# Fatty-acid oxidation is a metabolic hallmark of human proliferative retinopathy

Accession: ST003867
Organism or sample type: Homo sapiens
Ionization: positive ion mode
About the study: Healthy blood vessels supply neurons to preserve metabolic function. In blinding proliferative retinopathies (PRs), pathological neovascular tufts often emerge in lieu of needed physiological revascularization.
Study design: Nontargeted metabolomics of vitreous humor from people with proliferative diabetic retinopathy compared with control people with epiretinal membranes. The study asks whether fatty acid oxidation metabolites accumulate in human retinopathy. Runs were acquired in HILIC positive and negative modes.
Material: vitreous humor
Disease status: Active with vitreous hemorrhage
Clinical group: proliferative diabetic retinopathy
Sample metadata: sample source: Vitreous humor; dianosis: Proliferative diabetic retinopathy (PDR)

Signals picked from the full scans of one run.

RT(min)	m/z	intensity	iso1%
2.60	155.107	2.4e6	9
2.66	171.149	7.5e6	10
2.66	180.065	2.1e6	9
2.66	105.033	2.0e6	9
2.79	113.035	2.0e6	-
2.90	223.027	1.8e6	-
2.91	151.006	4.7e6	-
2.95	113.035	3.0e6	-
2.97	151.006	4.6e6	3
2.98	113.034	8.5e6	-
3.00	195.088	2.5e6	9
3.00	223.027	2.2e6	6
3.02	113.035	1.3e7	-
3.16	198.185	3.2e6	-
3.17	220.118	1.2e7	9
3.19	113.035	1.8e7	-
3.23	113.034	1.8e7	5
3.25	113.035	1.7e7	5
3.29	158.027	2.8e6	-
3.29	181.072	3.2e6	-
3.31	151.006	2.6e6	-
3.36	181.072	3.8e6	-
3.46	509.108	5.8e6	27
3.48	266.104	3.7e6	9
3.49	158.027	2.7e6	-
3.53	115.050	4.2e6	-
3.64	115.050	6.4e6	4
3.64	247.092	3.2e6	-
3.67	214.090	1.4e7	-
3.68	115.050	5.5e6	-
3.70	616.177	9.7e6	38
3.70	651.146	2.4e6	42
3.82	198.185	2.9e6	-
3.82	158.027	2.5e6	-
3.87	158.027	2.6e6	-
3.88	123.055	2.1e6	5
3.97	151.096	3.9e6	-
4.00	151.096	4.1e6	6
4.04	211.189	2.9e6	10
4.10	155.045	6.7e6	-
4.16	121.040	1.9e6	5
4.18	169.036	5.2e6	-
4.19	267.059	1.9e6	9
4.20	169.036	2.6e7	-
4.21	155.045	8.3e6	7
4.21	179.045	6.3e6	8
4.22	245.077	3.5e7	10
4.22	209.056	2.4e7	11
4.27	169.036	4.2e7	5
4.32	154.061	2.9e6	6
4.37	198.185	3.0e6	-
4.37	195.123	2.1e6	8
4.39	158.027	5.9e6	-
4.40	153.066	2.9e7	7
4.40	140.107	3.2e6	-
4.40	98.512	3.0e6	-
4.41	153.066	2.7e7	8
4.43	158.027	5.6e6	-
4.44	130.159	4.3e6	-
4.44	100.076	2.2e6	6
4.45	134.045	2.6e6	4
4.45	176.055	2.1e6	6
4.50	130.159	7.7e6	8
4.50	102.066	1.8e6	3
4.51	126.022	4.0e6	-
4.51	85.028	2.6e6	-
4.52	74.096	1.9e6	-
4.53	110.020	4.8e6	-
4.54	201.991	4.1e6	4
4.54	98.512	3.7e6	-
4.54	191.962	3.6e6	3
4.54	160.964	2.9e6	2
4.54	172.956	2.3e6	5
4.57	158.027	7.3e6	-
4.57	130.050	4.2e6	-
4.59	158.027	8.1e6	-
4.59	139.050	3.6e6	-
4.59	171.149	1.9e6	-
4.60	182.985	4.6e6	-
4.60	141.959	2.7e6	3
4.60	118.065	2.1e6	10
4.62	198.185	3.4e6	-
4.65	98.512	2.3e6	-
4.66	287.100	3.8e7	15
4.66	83.060	2.5e6	-
4.67	141.000	2.7e6	-
4.67	118.065	2.4e6	-
4.68	198.185	3.2e6	-
4.69	265.118	8.6e7	14
4.69	214.090	4.1e7	11
4.69	130.050	1.5e7	5
4.69	248.092	4.7e6	13
4.69	247.108	2.6e6	-
4.69	129.066	2.5e6	5
4.70	139.050	6.0e6	-
4.70	172.956	1.8e6	5
4.75	216.085	1.9e6	-
4.76	180.065	1.8e6	7
4.78	171.149	2.0e6	-
4.79	198.097	3.3e6	6
4.83	158.027	8.1e6	-
4.83	180.087	2.2e6	5
4.84	516.165	2.9e6	-
4.85	144.065	2.7e6	-
4.86	271.092	3.4e6	-
4.86	151.061	5.6e6	6
4.87	137.046	7.2e7	-
4.87	239.149	2.1e6	10
4.87	144.982	2.0e6	-
4.88	203.052	3.4e7	6
4.90	137.046	8.0e7	5
4.90	214.089	3.9e7	11
4.90	158.027	8.3e6	-
4.91	159.028	1.4e7	7
4.92	271.092	1.4e7	12
4.92	171.149	2.1e6	-
4.93	159.028	1.6e7	6
4.93	141.000	2.5e6	-
4.93	263.074	2.3e6	9
4.94	291.070	7.8e6	10
4.95	130.159	4.0e6	-
4.95	140.107	1.8e6	-
4.99	203.052	6.3e6	-
5.00	214.090	3.7e7	-
5.01	158.027	7.6e6	6
5.05	153.066	3.1e6	-
5.07	153.066	1.1e7	-
5.07	182.985	7.5e6	2
5.07	141.959	4.4e6	-
5.07	110.020	3.5e6	-
5.07	144.982	3.0e6	-
5.07	98.512	2.1e6	-
5.08	268.104	1.0e7	11
5.10	153.066	1.7e7	8
5.10	175.048	2.4e6	7
5.10	136.039	2.1e6	6
5.11	154.050	2.4e6	6
5.14	144.982	3.1e6	-
5.14	257.074	2.0e6	8
5.14	130.159	4.7e6	-
5.15	158.027	7.3e6	6
5.16	198.185	3.5e6	-
5.19	130.159	4.9e6	-
5.19	110.020	2.2e6	-
5.21	158.027	6.7e6	-
5.21	130.159	5.0e6	-
5.23	177.102	3.0e6	10
5.25	182.985	8.8e6	5
5.25	141.959	5.5e6	2
5.25	130.159	4.8e6	-
5.25	110.020	3.1e6	-
5.25	98.512	2.6e6	-
5.25	172.956	1.9e6	-
5.27	144.982	3.8e6	-
5.29	257.113	2.0e6	11
5.31	141.959	2.5e6	-
5.33	110.020	2.6e6	-
5.33	98.512	2.3e6	-
5.35	158.027	6.6e6	6
5.35	130.159	4.9e6	-
5.38	182.985	1.1e7	5
5.38	144.982	3.0e6	-
5.38	172.956	2.2e6	-
5.39	130.159	5.4e6	-
5.40	244.079	2.9e6	-
5.40	550.628	2.2e6	38
5.41	227.175	3.8e7	13
5.41	203.035	2.3e6	5
5.41	141.000	1.9e6	-
5.41	181.053	3.6e6	5
5.44	205.068	9.4e6	6
5.47	244.079	3.8e6	8
5.48	130.159	5.4e6	-
5.49	182.985	3.4e6	4
5.49	144.982	2.9e6	-
5.49	141.959	2.3e6	-
5.53	130.159	5.4e6	-
5.53	182.985	4.9e6	-
5.53	141.959	3.2e6	-
5.55	335.095	5.9e6	11
5.55	158.027	5.4e6	-
5.57	182.985	1.3e7	-
5.57	98.512	3.3e6	-
5.57	172.956	1.9e6	-
5.60	158.027	5.5e6	-
5.63	130.159	4.8e6	-
5.66	182.985	5.1e6	5
5.66	144.982	2.4e6	-
5.66	140.107	2.1e6	-
5.68	158.027	4.9e6	-
5.69	140.107	2.1e6	9
5.71	182.985	3.0e6	-
5.75	185.128	7.2e6	10
5.75	182.985	4.4e6	5
5.75	141.959	3.0e6	-
5.76	473.174	2.2e6	24
5.78	185.128	2.1e7	10
5.79	126.091	2.0e6	6
5.81	171.149	1.9e6	-
5.82	158.027	4.5e6	-
5.82	368.425	3.1e6	23
5.83	166.072	4.0e6	-
5.86	166.072	5.5e6	6
5.88	182.985	4.6e6	-
5.88	141.959	2.9e6	-
5.90	158.027	4.3e6	-
5.90	170.092	3.4e6	7
5.94	130.159	1.0e7	-
5.94	112.050	3.3e6	4
5.95	365.105	3.9e6	11
5.95	74.096	2.1e6	-
5.98	130.061	2.6e6	-
5.98	74.096	2.2e6	-
5.99	214.253	2.6e7	15
5.99	230.248	2.3e6	14
6.01	130.061	6.7e6	3
6.02	277.089	6.2e6	8
6.05	126.022	4.1e6	-
6.05	158.027	3.9e6	-
6.07	126.022	1.1e7	-
6.08	130.159	1.5e7	13
6.09	126.022	1.4e7	2
6.09	203.139	2.3e6	-
6.10	353.222	3.2e6	21
6.11	130.159	6.8e7	-
6.12	203.139	3.0e6	9
6.13	365.105	4.8e6	13
6.14	130.159	1.3e8	0
6.14	131.162	1.2e7	3
6.14	228.269	6.6e6	15
6.15	126.091	2.7e6	-
6.19	203.053	5.3e6	6
6.20	144.982	4.2e6	-
6.20	74.096	3.1e6	-
6.23	369.384	5.2e6	22
6.23	74.096	3.6e6	-
6.23	158.027	3.6e6	-
6.23	124.087	1.8e6	-
6.27	268.191	2.8e7	16
6.28	144.982	4.9e6	4
6.30	124.087	1.8e6	-
6.31	74.096	3.8e6	-
6.32	235.180	1.6e7	15
6.40	100.050	2.3e6	-
6.41	74.096	4.4e6	-
6.42	304.154	2.1e6	-
6.43	292.191	3.5e6	17
6.43	144.982	1.8e6	-
6.45	365.105	5.5e6	12
6.47	254.139	5.4e6	13
6.49	124.087	2.3e6	-
6.50	114.066	1.8e6	-
6.51	453.343	5.1e6	24
6.52	136.048	7.0e6	-
6.53	74.096	5.2e6	-
6.53	124.087	2.4e6	6
6.53	171.149	1.9e6	-
6.55	114.066	4.2e8	-
6.56	136.048	8.5e7	5
6.57	268.154	9.0e7	14
6.57	249.107	2.2e7	8
6.57	115.063	1.0e7	4
6.57	86.071	3.3e6	-
6.58	114.066	9.9e8	4
6.58	227.125	3.6e7	8
6.61	114.066	5.1e8	3
6.61	284.186	1.9e7	14
6.61	188.071	8.5e6	12
6.61	205.097	6.3e6	9
6.64	136.048	1.8e7	-
6.65	198.185	3.0e6	-
6.65	146.092	2.7e6	-
6.66	101.071	2.1e6	-
6.68	74.096	7.6e6	-
6.71	760.585	5.9e6	46
6.71	74.096	7.6e6	-
6.71	758.569	2.5e6	46
6.75	74.096	9.5e6	-
6.78	214.090	1.2e7	-
6.78	74.096	1.0e7	-
6.78	166.086	2.2e6	-
6.78	74.096	9.5e6	-
6.78	198.185	3.0e6	-
6.80	74.096	1.0e7	-
6.80	268.154	2.3e6	11
6.83	120.081	1.9e7	0
6.83	128.131	9.7e6	8
6.83	210.050	5.3e6	9
6.83	167.089	3.0e6	4
6.83	127.125	2.1e6	7
6.84	174.136	2.2e7	9
6.84	218.100	3.4e6	10
6.84	173.130	2.2e6	4
6.84	120.081	1.8e7	0
6.85	128.131	8.9e6	8
6.87	74.096	1.0e7	-
6.89	101.071	1.9e6	-
6.90	182.081	6.7e6	10
6.90	165.055	2.5e6	9
6.91	226.045	3.9e6	8
6.91	74.096	1.1e7	-
6.91	114.066	3.8e6	-
6.91	101.071	1.9e6	-
6.93	101.071	1.9e6	-
6.95	74.096	1.1e7	-
6.96	74.096	1.2e7	-
6.97	101.071	2.0e6	-
6.98	74.096	1.2e7	-
6.98	158.027	2.1e6	-
6.98	365.277	1.8e6	19
7.00	114.066	3.7e6	-
7.00	101.071	1.9e6	-
7.02	74.096	1.2e7	-
7.02	158.027	2.0e6	-
7.04	74.096	1.2e7	-
7.06	86.096	9.2e6	-
7.07	132.102	2.8e7	0
7.07	176.066	7.2e6	6
7.08	86.096	1.4e7	5
7.08	133.105	1.9e6	3
7.11	74.096	1.0e7	-
7.12	150.058	2.2e6	-
7.15	150.058	3.8e6	5
7.16	74.096	1.1e7	-
7.17	192.159	1.3e7	0
7.20	176.066	4.3e6	6
7.21	132.102	1.2e7	0
7.21	86.096	7.6e6	5
7.22	74.096	1.7e7	0
7.25	74.096	1.8e7	0
7.26	74.096	1.8e7	-
7.29	226.951	6.9e6	-
7.31	198.185	2.8e6	-
7.32	158.964	2.3e7	-
7.32	227.954	2.0e6	-
7.32	90.977	3.7e7	-
7.33	90.977	5.5e7	-
7.35	90.977	7.7e7	1
7.35	362.926	4.3e7	5
7.36	226.951	2.7e8	3
7.36	158.964	9.7e7	2
7.36	430.914	4.8e7	6
7.36	498.901	2.3e7	7
7.36	566.889	1.5e7	8
7.36	634.876	1.1e7	10
7.36	294.939	1.1e7	5
7.36	702.863	9.2e6	12
7.36	770.851	7.6e6	12
7.38	90.977	7.4e7	0
7.40	269.126	3.4e6	14
7.42	74.096	6.7e6	5
7.44	88.076	3.5e6	-
7.44	158.027	2.2e6	-
7.45	74.096	7.0e6	5
7.47	74.096	7.6e6	-
7.47	158.964	4.6e6	-
7.48	118.086	1.2e7	-
7.48	88.076	7.4e6	4
7.48	90.977	4.2e6	-
7.49	118.086	1.8e7	-
7.49	298.025	6.6e6	7
7.50	369.099	4.6e6	11
7.51	118.086	2.9e7	6
7.51	72.081	2.8e7	5
7.51	158.027	2.3e6	-
7.51	301.111	2.0e6	11
7.52	72.081	2.6e7	5
7.52	126.136	1.0e7	5
7.52	170.100	3.7e6	5
7.52	377.149	1.8e6	12
7.53	162.050	1.7e7	0
7.53	80.131	8.1e6	4
7.53	198.185	3.0e6	-
7.53	72.081	2.0e7	-
7.53	126.136	1.1e7	5
7.56	126.136	6.9e6	-
7.59	165.113	2.1e6	7
7.60	74.096	6.4e6	-
7.62	74.096	6.2e6	-
7.64	74.096	6.2e6	-
7.64	106.086	2.4e6	5
7.66	122.924	2.7e6	-
7.68	122.924	2.0e7	-
7.70	206.886	9.3e6	2
7.70	290.847	6.0e6	3
7.70	124.923	3.4e6	1
7.70	274.873	2.8e6	3
7.71	195.977	5.0e6	4
7.72	181.962	3.9e6	3
7.72	120.066	2.3e6	-
7.79	320.076	2.1e6	10
7.80	282.120	3.2e6	10
7.81	74.096	5.3e6	-
7.83	74.096	5.1e6	-
7.83	150.112	2.8e6	6
7.84	165.967	4.1e6	3
7.84	158.027	2.5e6	-
7.86	90.055	5.6e6	3
7.87	90.055	6.2e6	3
7.87	134.019	2.3e6	3
